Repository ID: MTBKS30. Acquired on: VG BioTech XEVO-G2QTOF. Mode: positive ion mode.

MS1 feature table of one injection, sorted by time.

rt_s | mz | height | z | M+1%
105 | 205.070 | 1.6e2 | - | -
105 | 423.093 | 1.4e2 | - | -
105 | 312.133 | 1.3e2 | - | -
105 | 246.100 | 1.3e2 | - | -
105 | 170.086 | 1.2e2 | - | -
107 | 101.022 | 3.2e2 | - | -
107 | 136.075 | 3.2e2 | - | -
107 | 242.161 | 2.8e2 | - | -
107 | 308.091 | 2.3e2 | - | -
108 | 328.127 | 7.3e2 | - | -
108 | 146.164 | 4.5e2 | - | -
108 | 167.075 | 3.9e2 | - | -
108 | 203.084 | 3.7e2 | - | -
108 | 613.160 | 2.4e2 | - | -
108 | 308.077 | 1.9e2 | - | -
108 | 206.086 | 1.8e2 | - | -
108 | 170.080 | 1.8e2 | - | -
109 | 130.087 | 4.1e2 | - | -
109 | 228.123 | 2.4e2 | - | -
109 | 188.059 | 2.3e2 | - | -
109 | 158.081 | 2.1e2 | - | -
109 | 448.216 | 2.0e2 | - | -
109 | 203.074 | 2.0e2 | - | -
109 | 103.053 | 1.7e2 | - | -
110 | 632.259 | 4.0e2 | - | -
110 | 174.075 | 3.0e2 | - | -
110 | 184.060 | 1.8e2 | - | -
111 | 399.066 | 5.3e2 | - | -
111 | 153.055 | 3.7e2 | - | -
111 | 156.066 | 2.6e2 | - | -
111 | 116.070 | 2.3e2 | - | -
111 | 182.049 | 2.2e2 | - | -
111 | 446.154 | 1.8e2 | - | -
111 | 251.142 | 1.7e2 | - | -
111 | 206.139 | 1.3e2 | - | -
111 | 179.070 | 1.2e2 | - | -
112 | 86.096 | 7.0e2 | - | -
112 | 399.076 | 3.5e2 | - | -
112 | 167.070 | 2.4e2 | - | -
112 | 98.060 | 2.2e2 | - | -
